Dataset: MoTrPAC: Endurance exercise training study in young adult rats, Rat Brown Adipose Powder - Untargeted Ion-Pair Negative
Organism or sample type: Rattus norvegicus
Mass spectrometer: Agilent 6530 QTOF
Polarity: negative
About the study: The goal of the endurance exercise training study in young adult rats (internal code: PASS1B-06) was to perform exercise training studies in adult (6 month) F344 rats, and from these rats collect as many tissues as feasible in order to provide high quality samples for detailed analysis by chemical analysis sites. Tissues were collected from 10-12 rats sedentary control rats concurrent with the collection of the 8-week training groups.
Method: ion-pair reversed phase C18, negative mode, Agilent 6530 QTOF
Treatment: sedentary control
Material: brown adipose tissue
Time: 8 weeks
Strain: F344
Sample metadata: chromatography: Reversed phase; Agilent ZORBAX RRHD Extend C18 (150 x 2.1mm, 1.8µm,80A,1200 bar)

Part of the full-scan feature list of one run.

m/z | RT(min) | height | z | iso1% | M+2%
650.032 | 9.39 | 2.9e3 | - | - | -
133.014 | 9.39 | 2.4e3 | - | - | -
706.000 | 9.41 | 5.2e3 | - | - | -
704.041 | 9.41 | 3.9e3 | 1 | 28 | -
1010.075 | 9.41 | 3.2e3 | 1 | 27 | -
707.016 | 9.43 | 8.4e3 | 1 | 25 | -
710.059 | 9.43 | 4.0e3 | - | - | -
953.137 | 9.43 | 4.0e3 | 1 | 31 | 17
644.030 | 9.43 | 3.0e3 | 1 | 26 | -
798.011 | 9.44 | 7.9e3 | 1 | 25 | 18
882.989 | 9.44 | 3.7e3 | 1 | 25 | 24
975.118 | 9.44 | 3.4e3 | 1 | 39 | -
726.030 | 9.44 | 3.0e3 | - | - | -
791.994 | 9.44 | 2.8e3 | 1 | 35 | -
993.116 | 9.46 | 5.8e3 | 1 | 29 | -
1015.096 | 9.46 | 5.0e3 | 1 | 29 | -
1142.117 | 9.46 | 2.9e3 | - | - | -
1037.078 | 9.46 | 2.8e3 | - | - | -
924.265 | 9.46 | 2.2e3 | 1 | 61 | -
967.968 | 9.46 | 2.2e3 | - | - | -
1164.099 | 9.46 | 2.1e3 | - | - | -
408.015 | 9.48 | 3.7e3 | - | - | -
663.086 | 9.49 | 4.1e3 | 1 | 34 | -
174.041 | 9.49 | 3.2e3 | - | - | -
259.019 | 9.49 | 2.7e3 | - | - | -
363.037 | 9.49 | 2.2e3 | - | - | -
698.122 | 9.53 | 7.6e3 | 1 | 29 | 8
354.043 | 9.53 | 3.7e3 | 1 | 17 | -
272.089 | 9.53 | 3.5e3 | - | - | -
128.018 | 9.53 | 2.6e3 | - | - | -
431.034 | 9.53 | 2.6e3 | - | - | -
720.107 | 9.53 | 2.2e3 | - | - | -
673.053 | 9.56 | 5.3e3 | 1 | 32 | -
143.992 | 9.56 | 3.0e3 | - | - | -
610.057 | 9.56 | 2.7e3 | 1 | 17 | -
695.035 | 9.56 | 2.7e3 | 1 | 36 | -
141.017 | 9.56 | 2.5e3 | - | - | -
571.854 | 9.56 | 2.5e3 | - | - | -
299.006 | 9.56 | 2.2e3 | - | - | -
217.003 | 9.58 | 3.5e3 | - | - | -
467.091 | 9.58 | 3.4e3 | - | - | -
401.899 | 9.58 | 2.2e3 | - | - | -
640.068 | 9.59 | 4.4e3 | 1 | 18 | -
703.062 | 9.59 | 3.3e3 | 1 | 29 | -
225.927 | 9.59 | 3.3e3 | - | - | -
161.914 | 9.59 | 2.8e3 | - | - | -
725.047 | 9.59 | 2.3e3 | - | - | -
219.978 | 9.61 | 2.3e3 | - | - | -
486.877 | 9.61 | 2.1e3 | - | - | -
381.009 | 9.61 | 2.0e3 | - | - | -
1177.155 | 9.63 | 2.3e3 | - | - | -
834.980 | 9.64 | 5.2e3 | - | - | -
919.957 | 9.64 | 2.9e3 | - | - | -
905.129 | 9.64 | 2.7e3 | - | - | -
576.075 | 9.64 | 2.7e3 | 1 | 24 | -
876.256 | 9.64 | 2.5e3 | 1 | 44 | -
828.964 | 9.64 | 2.5e3 | - | - | -
750.002 | 9.66 | 9.2e3 | 1 | 20 | -
1183.080 | 9.66 | 7.6e3 | 1 | 44 | 16
659.008 | 9.66 | 6.5e3 | 1 | 20 | -
1155.084 | 9.66 | 5.4e3 | 1 | 30 | 17
662.050 | 9.66 | 3.9e3 | 1 | 32 | -
656.032 | 9.66 | 3.0e3 | - | - | -
743.984 | 9.66 | 2.6e3 | - | - | -
657.990 | 9.66 | 2.4e3 | - | - | -
1170.213 | 9.66 | 2.2e3 | - | - | -
1177.065 | 9.68 | 4.2e3 | 1 | 47 | 22
382.101 | 9.68 | 3.0e3 | - | - | -
810.050 | 9.69 | 6.2e3 | 1 | 21 | -
832.034 | 9.69 | 2.5e3 | 1 | 35 | -
1001.088 | 9.71 | 3.2e3 | 1 | 40 | -
704.111 | 9.71 | 2.6e3 | - | - | -
1023.069 | 9.71 | 2.1e3 | 1 | 39 | -
442.018 | 9.73 | 7.1e3 | 1 | 15 | -
160.045 | 9.73 | 5.0e3 | - | - | -
962.068 | 9.73 | 3.6e3 | 1 | 24 | -
245.022 | 9.73 | 3.0e3 | - | - | -
242.048 | 9.73 | 2.6e3 | - | - | -
115.005 | 9.73 | 2.1e3 | - | - | -
402.996 | 9.74 | 9.9e3 | 1 | 12 | -
678.097 | 9.74 | 4.9e3 | 1 | 29 | -
487.975 | 9.74 | 2.1e3 | - | - | -
161.915 | 9.76 | 2.2e3 | - | - | -
59.015 | 9.78 | 8.7e3 | - | - | -
137.039 | 9.78 | 4.2e3 | - | - | -
363.162 | 9.78 | 3.6e3 | - | - | -
718.126 | 9.78 | 2.5e3 | 1 | 35 | -
119.036 | 9.78 | 2.4e3 | - | - | -
764.052 | 9.79 | 8.1e3 | - | - | -
697.147 | 9.79 | 5.3e3 | - | - | -
369.277 | 9.79 | 3.7e3 | 1 | 29 | -
849.030 | 9.79 | 3.6e3 | - | - | -
457.016 | 9.79 | 2.7e3 | - | - | -
442.067 | 9.79 | 2.7e3 | - | - | -
862.018 | 9.81 | 9.0e3 | 1 | 34 | -
959.986 | 9.81 | 6.2e3 | - | - | -
455.058 | 9.83 | 4.9e3 | - | - | -
938.002 | 9.83 | 3.6e3 | - | - | -
670.049 | 9.83 | 3.3e3 | 1 | 41 | -
692.030 | 9.83 | 3.1e3 | - | - | -
194.928 | 9.84 | 9.3e3 | - | - | -
904.016 | 9.84 | 7.4e3 | 1 | 30 | -
806.049 | 9.86 | 9.7e3 | 1 | 30 | 12
760.070 | 9.86 | 4.2e3 | 1 | 22 | -
800.031 | 9.86 | 3.3e3 | 1 | 30 | -
925.998 | 9.86 | 2.8e3 | 1 | 33 | -
424.125 | 9.88 | 3.4e3 | 1 | 18 | -
891.026 | 9.88 | 2.8e3 | - | - | -
540.054 | 9.89 | 7.7e3 | 1 | 17 | -
725.098 | 9.89 | 6.6e3 | 1 | 22 | -
1004.113 | 9.89 | 5.0e3 | 1 | 35 | -
749.095 | 9.89 | 3.8e3 | 1 | 30 | -
768.103 | 9.89 | 3.5e3 | 1 | 36 | -
1011.181 | 9.89 | 3.1e3 | 1 | 39 | -
765.061 | 9.91 | 5.9e3 | - | - | -
856.055 | 9.91 | 4.2e3 | 1 | 25 | -
1026.095 | 9.91 | 3.8e3 | 1 | 36 | -
1135.111 | 9.93 | 6.9e3 | 1 | 48 | 22
441.041 | 9.93 | 6.3e3 | - | - | -
338.989 | 9.93 | 3.2e3 | - | - | -
1089.130 | 9.93 | 3.2e3 | 1 | 38 | -
523.990 | 9.93 | 3.0e3 | - | - | -
1157.092 | 9.93 | 3.0e3 | 1 | 49 | -
1129.098 | 9.93 | 2.1e3 | 1 | 34 | -
448.005 | 9.94 | 9.8e3 | 1 | 19 | -
875.034 | 9.94 | 8.6e3 | 1 | 34 | 14
532.982 | 9.94 | 6.9e3 | 1 | 20 | -
1145.168 | 9.94 | 4.4e3 | 1 | 56 | -
545.974 | 9.94 | 2.1e3 | - | - | -
614.926 | 9.94 | 2.1e3 | 1 | 31 | -
679.040 | 9.96 | 5.9e3 | 1 | 19 | -
1043.073 | 9.96 | 3.9e3 | 1 | 42 | -
1167.148 | 9.96 | 3.3e3 | 1 | 53 | -
897.016 | 9.96 | 3.3e3 | 1 | 35 | -
764.023 | 9.96 | 2.3e3 | - | - | -
617.959 | 9.98 | 4.0e3 | 1 | 21 | -
353.005 | 9.98 | 2.0e3 | - | - | -
827.126 | 10.03 | 4.0e3 | 1 | 45 | -
609.129 | 10.03 | 3.5e3 | 1 | 46 | -
191.020 | 10.04 | 3.2e3 | - | - | -
405.073 | 10.04 | 2.4e3 | - | - | -
298.071 | 10.04 | 2.3e3 | - | - | -
1089.186 | 10.06 | 5.6e3 | 1 | 45 | -
790.036 | 10.06 | 3.2e3 | 1 | 30 | 46
763.098 | 10.06 | 3.1e3 | 1 | 26 | -
782.111 | 10.06 | 2.5e3 | 1 | 28 | -
791.097 | 10.08 | 5.8e3 | 1 | 25 | 26
389.079 | 10.08 | 5.1e3 | 1 | 18 | -
1111.168 | 10.08 | 4.3e3 | 1 | 37 | -
876.077 | 10.08 | 2.9e3 | 1 | 34 | 26
785.082 | 10.08 | 2.8e3 | 1 | 36 | -
769.117 | 10.09 | 3.3e3 | 1 | 31 | -
604.106 | 10.09 | 2.7e3 | - | - | -
700.105 | 10.09 | 2.6e3 | 1 | 39 | -
493.108 | 10.11 | 9.6e3 | 1 | 23 | 13
938.194 | 10.11 | 5.0e3 | 1 | 38 | -
803.840 | 10.11 | 2.3e3 | - | - | -
443.125 | 10.13 | 2.9e3 | - | - | -
720.145 | 10.13 | 2.3e3 | - | - | -
371.105 | 10.14 | 6.3e3 | 1 | 15 | -
605.135 | 10.14 | 5.0e3 | - | - | -
700.174 | 10.14 | 2.6e3 | - | - | -
143.992 | 10.16 | 2.6e3 | - | - | -
399.100 | 10.19 | 1.0e4 | 1 | 21 | -
644.147 | 10.19 | 6.9e3 | 1 | 29 | -
326.193 | 10.19 | 3.6e3 | - | - | -
455.097 | 10.21 | 4.9e3 | 1 | 28 | -
964.228 | 10.21 | 3.4e3 | - | - | -
124.984 | 10.22 | 5.8e3 | - | - | -
467.182 | 10.24 | 3.3e3 | - | - | -
141.017 | 10.27 | 2.8e3 | - | - | -
225.927 | 10.36 | 4.8e3 | - | - | -
443.250 | 10.37 | 2.8e3 | 1 | 36 | -
345.135 | 10.39 | 6.8e3 | 1 | 28 | -
694.130 | 10.41 | 3.3e3 | 1 | 32 | 33
431.033 | 10.41 | 2.0e3 | - | - | -
711.110 | 10.41 | 2.0e3 | 1 | 57 | 50
303.083 | 10.42 | 3.3e3 | - | - | -
325.066 | 10.44 | 2.1e3 | - | - | -
493.106 | 10.49 | 2.9e3 | - | - | -
911.764 | 10.51 | 2.9e3 | - | - | -
826.786 | 10.52 | 3.8e3 | - | - | -
650.815 | 10.52 | 2.8e3 | - | - | -
161.914 | 10.52 | 2.8e3 | - | - | -
848.985 | 10.54 | 2.8e3 | - | - | -
132.924 | 10.54 | 2.0e3 | - | - | -
600.067 | 10.56 | 1.0e4 | - | - | -
798.236 | 10.56 | 9.6e3 | 1 | 38 | 11
685.044 | 10.56 | 7.0e3 | 1 | 22 | -
509.141 | 10.56 | 5.6e3 | 1 | 29 | -
883.212 | 10.56 | 4.9e3 | 1 | 56 | -
512.115 | 10.56 | 4.6e3 | 1 | 25 | -
231.943 | 10.56 | 4.6e3 | - | - | -
795.260 | 10.56 | 3.6e3 | 1 | 50 | 16
854.999 | 10.56 | 3.4e3 | - | - | -
968.188 | 10.56 | 3.4e3 | 1 | 50 | 28
509.072 | 10.56 | 3.1e3 | - | - | -
130.945 | 10.56 | 3.0e3 | - | - | -
530.037 | 10.56 | 2.9e3 | - | - | -
1082.382 | 10.56 | 2.8e3 | - | - | -
